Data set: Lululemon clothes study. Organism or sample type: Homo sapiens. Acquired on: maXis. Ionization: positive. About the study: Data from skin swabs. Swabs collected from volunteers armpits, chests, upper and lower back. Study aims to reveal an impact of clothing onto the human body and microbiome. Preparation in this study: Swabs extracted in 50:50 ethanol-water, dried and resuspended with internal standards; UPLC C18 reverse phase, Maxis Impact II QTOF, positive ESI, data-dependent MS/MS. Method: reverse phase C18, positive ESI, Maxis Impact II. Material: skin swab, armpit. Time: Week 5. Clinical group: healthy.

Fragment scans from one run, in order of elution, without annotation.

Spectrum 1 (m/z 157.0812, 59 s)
95.976/19
129.089/10
141.068/23
141.087/20
142.995/30
157.083/100

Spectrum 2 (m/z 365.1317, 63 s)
101.061/19
229.128/23
235.090/18
239.233/27
277.886/15
283.867/25
297.162/19
303.190/16
340.965/19
347.045/33
365.136/100

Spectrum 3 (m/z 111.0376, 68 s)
79.014/58
81.034/62
87.003/60
97.026/69
99.012/83
100.039/100

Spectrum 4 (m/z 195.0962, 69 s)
135.043/36
158.966/50
176.980/100
177.058/28
195.096/54

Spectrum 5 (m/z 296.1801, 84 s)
115.005/13
139.055/20
183.098/100
187.028/7
231.937/8
235.148/13
251.094/16
259.096/10
260.917/12
280.952/15

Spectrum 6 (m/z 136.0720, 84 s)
124.008/9
136.073/100

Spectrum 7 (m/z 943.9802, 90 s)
183.111/100
412.979/17
505.755/43
571.865/80
578.729/66
639.046/40
653.958/43
680.942/66
687.736/94
706.665/80
720.422/54
781.671/34
788.647/69
798.897/31
808.614/94
827.668/66
847.668/86
848.654/34
882.926/60
922.419/69
926.039/34

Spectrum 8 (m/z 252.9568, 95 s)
131.983/28
162.798/5
181.132/13
182.914/19
193.004/24
198.934/25
216.932/23
230.982/16
234.953/100
235.105/22
235.951/7

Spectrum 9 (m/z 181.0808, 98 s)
84.956/22
89.939/27
97.966/17
129.979/20
138.085/20
140.055/21
141.956/17
155.105/16
159.968/91
177.982/15
181.082/100

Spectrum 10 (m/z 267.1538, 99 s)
97.028/20
117.092/21
125.099/19
185.045/13
188.089/40
203.033/26
207.059/14
207.099/40
209.090/16
213.124/17
225.082/21
236.076/21
246.066/22
248.123/18
248.829/22
249.062/10
250.006/16
250.066/17
252.072/23
263.041/33
265.133/41
267.156/100

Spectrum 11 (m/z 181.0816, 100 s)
96.969/14
97.965/30
113.963/20
127.067/14
141.954/24
159.967/20
177.986/13
181.083/100

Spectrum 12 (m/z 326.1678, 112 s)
140.114/21
156.079/23
157.083/12
166.105/9
167.105/22
173.021/12
196.081/17
264.170/19
275.914/23
293.103/16
311.182/18
326.172/100

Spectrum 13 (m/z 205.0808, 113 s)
86.097/20
105.017/17
132.033/18
144.042/28
147.021/8
147.040/13
152.948/15
164.081/16
165.052/17
168.909/17
170.965/11
173.165/18
174.049/28
181.014/18
185.924/17
185.964/14
187.126/15
188.048/24
188.976/12
194.906/16
197.011/13
205.083/100

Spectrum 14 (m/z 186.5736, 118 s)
111.044/21
111.083/24
112.083/32
124.990/13
142.016/21
152.159/23
157.055/25
158.029/17
162.001/23
166.063/100
167.062/31
171.104/17
175.034/29
175.069/97
176.065/26
178.016/16
178.037/23
181.007/17
184.071/24
185.018/47

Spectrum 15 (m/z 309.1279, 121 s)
138.082/15
139.027/8
142.089/12
181.079/11
213.072/10
232.194/11
246.955/8
258.061/10
289.071/14
292.123/16
307.144/12
309.129/100

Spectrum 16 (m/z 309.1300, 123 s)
101.079/24
153.019/15
168.928/31
225.040/13
229.082/19
241.864/17
263.125/19
266.921/15
274.985/17
290.176/14
293.042/20
307.126/14
307.179/14
309.132/100

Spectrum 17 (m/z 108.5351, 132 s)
90.947/19
98.512/100

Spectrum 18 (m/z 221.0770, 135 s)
205.595/21
221.077/100

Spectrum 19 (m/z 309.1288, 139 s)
139.046/11
172.006/14
172.069/17
185.080/31
186.087/13
194.915/18
206.083/15
215.106/12
216.979/9
222.027/11
247.102/14
249.103/11
253.127/12
270.103/14
273.060/13
279.139/14
284.075/13
295.187/11
298.007/8
307.124/14
307.152/9
309.131/100

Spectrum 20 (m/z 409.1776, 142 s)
116.069/59
123.049/76
177.007/94
193.159/76
205.081/59
207.105/100
227.055/76
235.762/29
243.838/56
257.879/56
281.797/59
287.914/88
290.916/94
292.908/74
297.893/74
308.193/68
309.190/82
316.839/65
316.959/82
319.122/88
328.912/50
329.140/85
337.206/35
339.099/74
375.129/91

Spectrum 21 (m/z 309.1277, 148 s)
104.113/7
167.105/15
225.052/9
228.965/4
235.172/4
289.084/7
292.126/9
295.057/9
298.123/16
299.073/11
301.170/11
307.113/20
307.148/7
307.193/10
309.130/100

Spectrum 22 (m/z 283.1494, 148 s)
151.045/16
205.018/13
223.126/17
242.050/8
259.006/8
265.144/19
266.134/11
267.106/8
268.195/8
273.007/16
283.150/100

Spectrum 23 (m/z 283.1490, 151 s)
109.103/16
113.053/3
159.037/18
172.054/12
175.108/14
177.005/10
189.093/14
196.981/16
223.142/13
225.107/13
233.021/9
235.026/11
243.920/16
247.109/12
249.069/3
251.086/17
251.208/18
258.005/10
265.074/13
265.143/22
265.220/13
265.885/10
267.146/17
280.719/7
281.141/12
281.189/18
283.150/100

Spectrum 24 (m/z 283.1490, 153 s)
135.078/29
135.113/16
145.061/33
158.995/43
177.087/37
188.060/42
189.003/33
193.063/43
197.021/49
214.059/16
224.110/37
242.083/53
243.022/19
247.134/16
251.086/100
259.116/29
260.088/61
265.113/28
265.145/56
268.092/42
278.933/42
281.136/35

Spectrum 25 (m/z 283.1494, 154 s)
86.069/19
115.089/28
159.062/22
163.117/15
165.053/25
199.823/4
203.113/13
210.048/19
214.042/21
224.993/10
225.104/13
229.098/20
229.144/8
237.868/13
238.132/13
242.088/10
245.060/18
251.057/15
264.028/24
265.119/19
266.191/9
281.136/22
283.152/100

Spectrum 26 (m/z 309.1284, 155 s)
169.045/13
183.065/10
193.060/13
212.065/8
221.076/7
227.131/10
232.083/5
233.113/13
237.033/13
240.032/9
273.064/10
280.082/19
281.016/10
282.052/10
282.949/5
309.130/100

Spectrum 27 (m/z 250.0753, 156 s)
98.029/40
107.051/38
115.112/31
120.018/71
142.998/31
171.047/79
176.939/41
185.037/60
193.064/97
194.954/34
206.055/34
214.919/40
225.980/52
227.963/43
233.121/47
250.076/100

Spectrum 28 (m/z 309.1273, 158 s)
105.029/15
116.985/13
132.058/17
139.053/20
155.111/9
161.052/17
172.987/13
184.107/21
187.961/11
191.075/11
200.998/12
231.049/13
232.101/20
237.057/11
251.075/13
253.035/11
254.879/14
256.876/9
267.023/10
279.043/15
281.089/9
288.980/14
289.142/13
289.735/21
291.100/10
299.053/10
307.110/14
309.130/100

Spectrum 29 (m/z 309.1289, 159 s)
125.097/10
158.997/23
161.057/19
176.102/9
187.004/20
210.178/6
216.888/22
219.014/8
231.149/16
234.077/20
236.769/20
239.079/24
251.122/13
270.051/15
270.771/9
273.136/16
290.139/15
291.106/13
293.114/15
294.719/14
305.124/13
306.182/6
307.121/13
307.150/13
307.222/11
309.131/100

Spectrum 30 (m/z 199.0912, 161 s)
159.967/25
163.136/27
164.970/14
177.063/24
179.067/22
183.100/30
183.135/22
199.093/100
